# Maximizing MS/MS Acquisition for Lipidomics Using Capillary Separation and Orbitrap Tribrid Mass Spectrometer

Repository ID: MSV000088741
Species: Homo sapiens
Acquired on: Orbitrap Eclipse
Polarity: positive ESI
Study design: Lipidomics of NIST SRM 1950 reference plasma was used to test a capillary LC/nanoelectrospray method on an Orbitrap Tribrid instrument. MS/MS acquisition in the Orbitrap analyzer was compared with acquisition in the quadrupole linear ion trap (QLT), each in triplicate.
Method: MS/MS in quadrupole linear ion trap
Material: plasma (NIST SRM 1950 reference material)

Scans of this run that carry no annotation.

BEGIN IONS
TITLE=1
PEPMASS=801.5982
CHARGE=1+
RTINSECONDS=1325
146.9440 10
184.0661 100
185.0381 14
222.1470 6
597.5420 7
619.6040 31
743.5430 10
END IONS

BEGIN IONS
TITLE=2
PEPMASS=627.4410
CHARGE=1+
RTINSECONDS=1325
94.9971 9
182.1080 22
222.9560 9
225.1481 9
299.1431 9
355.0850 12
356.0590 9
356.8120 9
357.8701 8
432.1590 13
451.4001 12
462.2461 17
463.2791 36
488.4180 9
489.2581 16
529.3721 14
572.3690 14
573.4130 100
END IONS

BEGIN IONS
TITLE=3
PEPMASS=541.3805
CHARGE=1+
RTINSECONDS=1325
104.0780 4
184.1010 5
242.9290 5
375.1110 5
430.2590 29
431.3140 76
441.2560 4
461.3681 10
486.4150 17
487.2921 100
508.4250 5
525.5490 11
END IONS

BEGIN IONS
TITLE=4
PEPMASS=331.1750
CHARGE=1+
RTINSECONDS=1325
56.9990 25
70.9810 15
81.0721 18
95.0041 15
99.0360 100
108.0821 19
149.0970 22
161.0921 10
163.0601 19
165.0361 68
175.1640 12
177.0291 31
191.0750 33
205.0720 18
219.1650 13
275.0810 17
313.1551 14
331.1700 90
END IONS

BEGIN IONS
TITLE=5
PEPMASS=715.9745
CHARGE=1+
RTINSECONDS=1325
252.2870 14
264.2800 100
270.2310 17
384.9131 13
385.7630 15
400.7090 11
426.7420 13
427.8491 26
442.7160 13
469.7440 12
506.4390 16
511.9650 55
518.5200 38
536.4941 28
543.9561 14
579.7620 16
593.1121 12
607.0911 25
END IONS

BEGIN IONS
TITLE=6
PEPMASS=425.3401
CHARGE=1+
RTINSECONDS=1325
56.9821 40
69.0420 16
71.0370 100
81.0540 21
85.0710 52
95.0400 8
99.0370 8
109.0410 14
111.0900 8
123.0961 9
127.0430 12
155.0181 69
203.1450 13
228.9410 18
301.1330 8
313.2200 8
369.2680 13
407.1730 5
END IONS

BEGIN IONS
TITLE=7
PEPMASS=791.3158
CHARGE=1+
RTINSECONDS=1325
68.9560 25
83.0450 26
97.1311 24
98.0370 19
184.0260 18
267.2770 33
268.2420 67
269.2671 73
270.2900 30
294.2430 19
295.2190 18
312.3321 12
490.0600 100
490.8540 31
491.1880 29
534.0211 69
534.9240 38
773.3541 68
END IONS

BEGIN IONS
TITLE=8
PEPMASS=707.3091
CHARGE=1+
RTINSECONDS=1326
68.9051 19
84.0730 15
86.0590 80
87.0690 9
129.9550 56
182.1160 9
184.0050 44
230.1431 100
265.2771 10
384.8490 7
407.7461 29
408.1711 9
427.2470 15
432.3511 9
457.9650 8
476.0520 10
690.2151 13
690.5551 8
END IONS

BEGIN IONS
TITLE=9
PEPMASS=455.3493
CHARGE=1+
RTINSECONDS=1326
56.9641 12
71.0350 39
81.0241 25
94.9661 17
123.1070 53
124.0381 19
134.9300 12
149.0660 23
167.1400 36
181.1551 13
185.1961 14
189.1070 13
212.9130 12
231.1350 100
239.2011 13
315.1111 13
399.1950 27
437.2961 17
END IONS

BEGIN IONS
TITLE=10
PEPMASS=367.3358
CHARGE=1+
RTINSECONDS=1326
57.0151 25
69.0340 13
81.0210 17
83.0760 10
95.1260 17
97.1220 10
133.0290 13
145.1050 15
147.1201 13
159.1270 24
187.1120 11
197.0650 100
199.0791 14
213.2650 14
243.9670 10
255.0890 17
311.1830 17
349.2460 15
END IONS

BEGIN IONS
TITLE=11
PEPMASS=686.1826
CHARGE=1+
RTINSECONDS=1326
72.9601 18
90.9980 9
184.1841 12
222.7661 10
223.0881 22
225.0630 11
239.1800 9
284.9580 16
298.9550 26
299.3090 17
354.9540 100
357.0840 20
358.9701 32
360.9670 26
371.0580 9
429.0640 35
431.1880 12
571.6661 24
END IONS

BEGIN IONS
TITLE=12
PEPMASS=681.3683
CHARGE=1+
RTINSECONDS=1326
119.0421 83
314.2891 100
664.3680 25
END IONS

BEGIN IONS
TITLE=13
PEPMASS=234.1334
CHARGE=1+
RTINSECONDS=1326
42.9840 9
56.9010 11
59.0060 5
68.9960 7
70.9880 10
82.9990 18
88.9960 7
99.0510 6
101.0410 13
111.0510 58
129.0100 9
147.0010 4
154.9780 75
173.0271 100
198.9241 12
206.1420 10
216.0461 9
217.1100 82
END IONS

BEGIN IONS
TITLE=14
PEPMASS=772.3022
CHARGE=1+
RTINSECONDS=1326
68.9731 13
71.0560 6
73.9921 6
85.1000 5
97.1060 17
111.1040 6
184.0441 12
268.2761 26
294.2520 16
315.3530 6
316.2910 6
490.0700 100
534.0880 34
728.3380 6
END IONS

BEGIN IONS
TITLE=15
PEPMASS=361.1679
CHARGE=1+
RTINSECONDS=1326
197.0320 16
210.9540 6
213.0401 21
214.9250 14
228.9680 100
230.9671 7
279.1320 28
281.0340 5
295.0670 22
297.0130 6
END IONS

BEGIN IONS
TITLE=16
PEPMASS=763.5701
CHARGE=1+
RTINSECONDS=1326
183.9780 35
365.3501 9
469.5750 10
622.5480 6
643.4921 42
703.6121 100
704.2100 7
END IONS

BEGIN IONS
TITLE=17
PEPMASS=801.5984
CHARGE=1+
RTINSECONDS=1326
86.0711 7
146.9730 6
184.0851 100
185.0730 25
185.9940 7
222.1270 5
620.5260 18
744.4271 6
END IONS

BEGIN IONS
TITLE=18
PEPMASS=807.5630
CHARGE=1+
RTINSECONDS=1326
86.0951 5
184.0150 100
185.0640 32
186.1001 20
267.2750 9
268.2850 19
269.2920 16
311.2550 4
489.9630 4
534.0670 6
772.3470 11
END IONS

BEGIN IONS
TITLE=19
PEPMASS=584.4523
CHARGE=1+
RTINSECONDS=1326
73.9810 4
118.0790 7
123.1001 21
124.0910 57
140.1690 5
242.1550 26
274.1020 45
311.2550 100
340.2821 4
384.3441 45
472.4691 5
END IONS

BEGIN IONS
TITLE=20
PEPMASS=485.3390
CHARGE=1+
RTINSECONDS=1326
202.0750 5
373.2910 20
425.3851 12
429.2701 100
467.3760 6
END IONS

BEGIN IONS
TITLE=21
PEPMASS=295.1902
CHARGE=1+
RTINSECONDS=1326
54.9540 7
56.9501 28
67.0011 8
69.0770 11
71.0741 13
73.0400 22
81.0291 21
83.0680 8
85.0510 9
91.1161 24
95.0891 26
109.0810 12
155.1310 6
169.1481 18
183.1130 10
211.2260 6
224.9901 100
226.9691 16
END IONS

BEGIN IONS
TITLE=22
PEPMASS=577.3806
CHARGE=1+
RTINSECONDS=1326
184.1020 16
409.1641 5
410.1760 9
465.2450 31
465.8700 6
466.3070 100
521.2930 10
522.4030 78
END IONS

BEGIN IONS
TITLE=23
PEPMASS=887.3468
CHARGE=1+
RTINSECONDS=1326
82.9510 6
86.0350 13
147.0010 5
184.0270 5
266.2101 7
425.2380 11
441.3280 100
453.1450 5
469.3040 20
619.5480 21
644.3380 7
703.8510 5
743.2620 7
743.5810 21
802.6520 18
805.0710 6
810.3950 6
870.3320 50
END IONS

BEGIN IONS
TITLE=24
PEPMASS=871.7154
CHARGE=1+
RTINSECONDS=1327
184.1460 24
185.0460 5
314.2480 5
315.3660 9
425.3651 15
469.3860 100
END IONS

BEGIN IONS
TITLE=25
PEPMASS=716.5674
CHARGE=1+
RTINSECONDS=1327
184.0760 100
185.0900 13
252.2111 4
264.2520 27
265.2621 17
266.3270 10
518.5131 5
519.3550 5
520.5110 14
522.4941 4
526.6140 4
538.4581 5
700.5160 12
END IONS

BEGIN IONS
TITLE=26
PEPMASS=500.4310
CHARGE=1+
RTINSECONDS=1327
55.8960 4
74.0431 100
83.0210 4
155.1461 5
201.1640 6
203.0760 9
228.9961 6
257.0771 5
262.1990 11
283.0780 5
311.3430 9
314.2451 5
388.3370 16
429.3751 5
443.4081 7
444.3240 73
465.4450 49
END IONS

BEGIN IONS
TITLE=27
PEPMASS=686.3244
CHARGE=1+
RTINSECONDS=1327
73.0740 15
149.0251 10
184.0741 10
223.0950 29
225.0561 18
227.0490 9
298.7050 16
299.1201 22
355.0850 100
357.2580 12
358.7840 20
359.1740 13
359.9181 13
360.9720 26
371.0461 11
429.0390 10
431.0920 20
571.5891 66
END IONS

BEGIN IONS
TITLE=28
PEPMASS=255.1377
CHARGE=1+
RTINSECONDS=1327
54.9230 15
56.9961 100
68.9891 22
71.0151 13
81.0110 7
83.0581 17
85.1070 10
95.0890 12
98.9990 7
109.0580 10
121.0440 10
135.1111 8
157.0700 11
171.1201 8
195.1901 7
199.1170 56
213.1700 8
237.2291 7
END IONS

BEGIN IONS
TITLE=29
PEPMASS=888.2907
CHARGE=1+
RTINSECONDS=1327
81.0600 11
83.0870 6
85.1090 5
95.0670 29
97.0530 8
109.0790 13
123.1460 5
142.0940 5
151.1671 6
169.0430 20
267.3280 26
292.1971 4
310.2210 100
314.2880 8
315.2220 13
442.2120 4
END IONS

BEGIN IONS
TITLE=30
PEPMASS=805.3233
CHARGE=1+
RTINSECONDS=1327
184.0641 100
185.0031 16
267.2550 30
310.3100 7
END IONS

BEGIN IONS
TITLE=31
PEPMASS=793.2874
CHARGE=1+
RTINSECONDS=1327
68.9351 18
70.9990 4
83.0230 4
84.0331 9
85.9810 100
87.0190 8
95.1001 4
109.1140 6
112.0471 6
130.0100 9
184.0611 91
185.0801 14
491.9610 4
521.8871 6
545.9500 10
742.1340 4
775.2770 6
END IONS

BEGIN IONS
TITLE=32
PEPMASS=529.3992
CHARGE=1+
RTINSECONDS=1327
86.0940 4
104.0481 66
184.0020 100
473.3160 7
511.4550 18
END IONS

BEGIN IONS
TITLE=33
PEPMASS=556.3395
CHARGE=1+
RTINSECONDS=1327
314.3210 32
315.2950 100
END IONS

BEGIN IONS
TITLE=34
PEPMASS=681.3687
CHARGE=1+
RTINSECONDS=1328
184.0361 5
264.2440 6
300.0970 4
314.3300 51
315.3831 100
665.3511 43
665.9640 5
END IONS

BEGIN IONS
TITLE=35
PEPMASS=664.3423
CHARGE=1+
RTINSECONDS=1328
314.3700 48
315.3271 100
553.2441 5
END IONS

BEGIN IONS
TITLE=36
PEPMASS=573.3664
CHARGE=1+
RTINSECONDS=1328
314.3680 100
556.3740 42
END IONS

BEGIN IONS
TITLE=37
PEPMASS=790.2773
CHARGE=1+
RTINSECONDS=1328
83.0031 14
85.0440 6
97.0640 17
111.1161 9
184.0600 7
267.2720 10
268.2411 54
269.2050 19
294.3280 23
312.3011 6
490.0740 100
534.0180 48
688.2450 4
728.4020 5
772.3610 41
END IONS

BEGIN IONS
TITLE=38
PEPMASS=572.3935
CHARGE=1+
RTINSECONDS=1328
80.9500 10
125.0060 31
137.0360 10
152.9110 18
183.9410 15
202.9780 100
431.3021 10
432.2430 21
470.3200 42
472.3721 10
488.3800 16
499.2600 16
516.3440 15
528.4240 23
528.8210 10
537.5101 13
554.5001 10
555.2421 12
END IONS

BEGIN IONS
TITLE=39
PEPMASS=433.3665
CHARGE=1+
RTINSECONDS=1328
57.0000 100
68.9631 48
71.0340 96
83.0920 57
84.0570 38
85.0440 92
97.1040 75
111.0810 85
119.0501 73
120.1181 58
123.0440 70
135.1241 42
148.9900 89
151.0470 56
166.9410 58
168.0240 70
202.1081 89
284.9680 55
END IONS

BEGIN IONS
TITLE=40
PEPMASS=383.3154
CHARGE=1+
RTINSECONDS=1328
56.9100 100
67.0110 65
68.9960 29
71.0871 75
81.0240 50
83.0760 32
85.0691 63
95.0370 72
97.0510 37
109.0591 42
113.1170 41
123.1000 38
173.0430 35
197.0130 30
213.1320 28
315.2721 42
327.0180 28
365.2900 29
END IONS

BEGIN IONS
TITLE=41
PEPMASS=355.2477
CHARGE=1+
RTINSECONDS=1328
57.0381 31
71.0560 11
73.0240 62
81.0721 10
83.0191 10
91.0451 55
95.1151 13
97.0790 12
109.1301 12
123.1121 9
165.1250 7
177.1331 8
187.0880 8
249.1840 19
267.1111 15
268.9101 14
284.9831 100
299.1740 12
END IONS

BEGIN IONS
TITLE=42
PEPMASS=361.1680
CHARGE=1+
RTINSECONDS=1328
56.9611 15
123.1390 18
134.9901 13
162.9550 10
198.0480 20
211.9730 10
212.9801 10
213.9740 22
229.0240 44
230.0460 100
249.9940 27
280.0211 51
281.9841 9
295.8500 15
296.2561 23
306.1680 39
334.0310 13
344.1960 11
END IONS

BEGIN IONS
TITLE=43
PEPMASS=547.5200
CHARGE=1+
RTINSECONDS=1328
68.9901 4
81.1030 5
82.9760 6
100.1320 12
104.1040 11
111.0180 7
119.0490 12
123.0741 5
129.0271 6
133.1040 7
135.1550 8
184.0130 7
210.1891 100
210.8670 5
227.2101 42
488.3401 10
529.3830 11
530.4230 7
END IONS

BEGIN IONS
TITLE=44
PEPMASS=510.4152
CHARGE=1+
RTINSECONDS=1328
70.9891 8
81.0530 11
83.0910 29
95.0610 7
98.0630 11
116.1171 8
122.0350 7
123.1561 30
138.1030 17
180.0870 15
183.9211 34
198.1540 22
226.0590 100
244.1620 28
267.1430 7
365.0550 7
464.4200 62
492.4980 10
END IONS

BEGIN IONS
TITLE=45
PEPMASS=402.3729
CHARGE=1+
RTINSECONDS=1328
72.9850 10
81.0920 5
91.0490 12
98.9980 87
109.0960 5
149.0441 29
166.9841 23
221.1120 57
225.0101 100
227.0210 19
239.0510 67
281.0890 6
283.2650 4
295.1220 74
299.0410 30
313.1501 21
367.3670 24
385.4080 10
END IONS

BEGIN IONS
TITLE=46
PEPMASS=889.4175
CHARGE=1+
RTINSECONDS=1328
81.0990 29
82.0440 12
82.9600 10
85.0430 12
95.1010 34
96.0751 13
100.0031 29
109.1350 14
169.0840 20
170.2221 12
267.1820 19
268.2610 26
310.3410 59
311.2440 100
311.6931 12
442.2790 15
443.4850 10
804.3311 10
END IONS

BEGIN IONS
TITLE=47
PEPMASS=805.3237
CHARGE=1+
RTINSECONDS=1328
86.0980 5
184.0540 100
185.0730 42
186.0161 23
267.3210 6
268.2231 15
269.2860 9
294.3481 4
312.3860 4
490.0341 17
533.9390 14
772.3940 26
END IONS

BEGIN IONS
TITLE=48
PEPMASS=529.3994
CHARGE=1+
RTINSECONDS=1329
66.9890 4
86.1010 8
104.0431 70
105.0691 22
184.0670 100
185.0500 26
369.3490 25
418.2370 17
474.3430 68
512.3810 24
END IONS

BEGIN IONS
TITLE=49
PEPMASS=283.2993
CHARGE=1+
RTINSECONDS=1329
54.9701 15
56.9481 6
68.9901 6
83.0880 5
88.1161 39
142.0851 100
END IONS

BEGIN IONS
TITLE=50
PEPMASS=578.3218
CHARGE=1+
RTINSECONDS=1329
81.0660 5
102.0900 9
183.1530 5
184.0280 20
202.1580 15
216.1521 9
284.2951 5
284.7240 6
325.8570 7
334.7630 10
410.1510 12
465.3320 22
466.2850 100
485.3420 6
506.8560 6
521.2910 12
522.4050 75
561.4980 7
END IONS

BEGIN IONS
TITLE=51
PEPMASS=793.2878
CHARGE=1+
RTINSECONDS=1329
86.0461 28
87.0090 4
184.1380 100
185.0060 9
611.5290 19
670.2480 6
END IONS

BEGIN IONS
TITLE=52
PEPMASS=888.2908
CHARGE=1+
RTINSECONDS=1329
80.9400 10
83.1090 9
97.0430 9
102.0890 11
109.0970 17
111.9980 9
119.0320 7
142.1620 8
169.0640 14
170.0221 9
268.1601 19
293.2500 10
310.2660 42
311.3010 100
315.3580 7
441.2090 8
442.1811 10
829.5320 10
END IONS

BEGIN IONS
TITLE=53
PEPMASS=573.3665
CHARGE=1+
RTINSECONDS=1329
315.3110 100
557.3340 65
END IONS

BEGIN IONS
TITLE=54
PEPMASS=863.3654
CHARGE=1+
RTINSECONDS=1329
74.0400 100
83.0270 14
163.1011 11
183.9061 19
257.1050 11
265.0030 13
370.1620 11
475.8740 16
485.2971 12
489.8000 20
490.2870 28
495.5100 10
534.1640 11
590.0870 27
621.0510 17
658.3071 10
772.2941 41
832.0151 11
END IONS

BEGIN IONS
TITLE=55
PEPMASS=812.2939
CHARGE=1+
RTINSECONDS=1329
86.1141 11
184.1091 100
381.2241 7
410.2610 5
489.2460 5
599.4620 6
600.0760 37
631.5530 16
724.0980 5
755.5320 6
END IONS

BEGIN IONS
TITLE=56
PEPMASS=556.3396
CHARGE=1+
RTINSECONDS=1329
314.2800 9
315.3190 60
316.3061 100
502.3621 5
END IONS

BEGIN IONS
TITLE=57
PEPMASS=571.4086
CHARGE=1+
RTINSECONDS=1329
82.9590 14
95.0820 26
109.0570 18
113.0130 25
123.0710 14
125.0170 89
225.2520 10
375.2310 11
431.3670 62
461.3620 20
469.4010 100
471.2141 14
487.1090 12
487.4150 33
515.3281 32
527.3600 15
543.4111 17
553.4330 10
END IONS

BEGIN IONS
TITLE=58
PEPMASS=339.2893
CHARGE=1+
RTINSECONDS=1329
55.0271 21
56.9371 67
66.9580 19
69.0220 63
70.9541 33
81.0800 34
83.0780 64
97.0780 74
98.0650 21
109.0630 27
111.0991 44
121.1530 24
125.0690 20
135.0520 32
149.1041 21
283.1530 100
304.3361 44
322.3661 40
END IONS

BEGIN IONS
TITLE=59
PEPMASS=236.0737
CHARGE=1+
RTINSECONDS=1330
55.8930 9
56.9431 32
58.0101 13
58.9590 7
77.0031 8
94.9471 46
102.0030 5
104.0990 19
105.0561 13
133.1351 7
135.1070 6
141.0100 46
179.1310 8
180.1220 32
218.1350 5
219.0291 100
END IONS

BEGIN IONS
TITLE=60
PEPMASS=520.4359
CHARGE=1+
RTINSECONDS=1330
74.0181 26
86.0100 8
102.1320 9
104.0751 61
158.9971 6
164.9610 9
184.1071 100
299.0260 5
300.0251 4
429.4290 35
502.2630 14
END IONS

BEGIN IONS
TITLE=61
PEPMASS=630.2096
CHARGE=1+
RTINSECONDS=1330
91.0770 12
223.0040 17
224.0441 14
225.0680 34
286.9430 22
301.0331 36
302.1740 13
355.0140 15
356.0570 37
357.0020 100
358.1380 51
359.0140 68
360.9870 18
362.8580 11
373.0461 26
374.0481 11
375.0600 21
433.0500 17
END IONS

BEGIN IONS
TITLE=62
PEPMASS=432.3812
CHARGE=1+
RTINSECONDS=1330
56.9871 13
68.9990 8
71.0461 12
83.0760 8
85.0930 8
119.1060 100
135.0730 35
151.0630 10
165.0730 24
166.1300 20
167.0141 73
168.0510 35
193.1210 9
194.0661 7
207.1210 13
221.2341 8
404.3940 9
414.3980 12
END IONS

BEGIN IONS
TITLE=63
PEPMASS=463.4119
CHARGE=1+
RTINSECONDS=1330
69.0760 8
73.0231 13
83.0580 6
90.9540 12
95.0090 7
149.0500 17
165.0701 9
167.0710 7
341.9651 18
358.8120 13
359.1940 23
360.0171 100
403.3970 9
407.2350 17
407.7080 7
430.0171 37
445.3950 13
446.1750 11
END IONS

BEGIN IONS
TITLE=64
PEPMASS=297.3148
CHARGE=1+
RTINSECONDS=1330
54.9681 63
56.9711 79
69.0260 50
71.0480 39
73.0080 32
83.0200 42
85.0500 21
91.0741 28
92.9990 16
95.0490 32
97.1080 34
109.0640 18
111.0921 18
121.1020 18
133.1111 21
225.0661 35
226.9601 100
280.9980 24
END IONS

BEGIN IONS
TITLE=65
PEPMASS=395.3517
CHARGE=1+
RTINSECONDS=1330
54.8980 25
56.9751 45
68.9950 16
71.0520 22
81.0360 11
82.9321 35
85.0720 11
95.1030 20
97.0271 15
101.0800 83
109.0550 16
111.1141 100
121.0910 16
123.0440 9
129.0280 27
147.0731 11
339.1691 15
377.3170 18
END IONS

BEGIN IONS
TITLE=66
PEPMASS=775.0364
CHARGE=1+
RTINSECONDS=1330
183.9160 52
315.2550 23
383.6770 22
425.8250 100
440.7000 31
467.9560 72
481.8910 22
482.8340 58
508.8651 24
509.9701 100
513.7430 53
525.8140 19
541.9490 44
563.8701 35
577.9620 76
590.8820 25
604.9390 38
714.9440 50
END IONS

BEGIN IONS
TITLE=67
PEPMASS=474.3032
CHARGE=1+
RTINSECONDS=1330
56.9331 21
159.0601 7
201.0581 9
225.1251 9
232.9360 60
289.0900 100
313.3140 22
337.2990 15
345.1140 75
361.2790 12
362.2780 23
377.1430 20
393.1021 24
397.2531 9
401.1160 8
418.2260 38
439.3880 26
457.2750 25
END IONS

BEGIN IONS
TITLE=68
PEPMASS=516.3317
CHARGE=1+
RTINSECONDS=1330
69.0901 6
74.0251 15
85.0920 20
119.0551 60
135.0330 25
137.0631 7
243.9280 7
347.0580 11
348.1470 17
355.3451 17
387.0480 8
403.2101 50
404.2800 100
414.1931 11
459.3551 15
460.2730 82
470.2090 8
501.2610 11
END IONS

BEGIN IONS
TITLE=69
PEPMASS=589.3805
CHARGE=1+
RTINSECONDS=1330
477.1990 10
533.3810 100
END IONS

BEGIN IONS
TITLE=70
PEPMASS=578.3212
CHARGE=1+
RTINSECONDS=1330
133.0461 15
184.0730 18
185.1991 8
195.0101 10
202.9851 10
248.3130 8
251.1991 10
285.1681 12
313.1700 9
326.3401 17
335.7861 10
411.0730 100
467.1631 35
467.7391 9
512.3461 9
515.3610 10
523.3351 49
561.6440 10
END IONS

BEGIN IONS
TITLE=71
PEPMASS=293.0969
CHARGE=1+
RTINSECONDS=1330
57.0101 15
58.8970 8
70.9990 5
80.9980 8
83.0391 7
85.0060 7
95.1260 6
101.0141 53
109.1300 9
123.0230 100
149.0310 35
181.1120 8
197.0591 19
202.1251 6
209.1221 6
233.1791 6
237.2210 8
275.1850 8
END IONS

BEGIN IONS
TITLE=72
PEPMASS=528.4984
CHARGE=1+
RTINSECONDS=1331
85.1001 8
102.0980 100
104.1240 42
184.0700 57
186.0961 8
218.1841 4
283.2110 13
311.2900 4
416.4420 6
471.3470 5
472.2880 28
472.7860 6
510.2390 6
END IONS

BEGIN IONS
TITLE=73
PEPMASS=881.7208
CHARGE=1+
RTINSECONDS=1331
184.0871 100
185.1410 8
283.0710 4
435.3630 28
435.7751 5
469.2300 14
469.7260 8
END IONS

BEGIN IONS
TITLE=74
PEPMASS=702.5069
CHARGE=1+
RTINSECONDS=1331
86.1131 9
88.9950 13
146.9171 4
184.0611 100
223.0790 6
225.0740 7
299.2901 7
355.0350 7
497.4731 6
519.4501 7
643.4200 4
END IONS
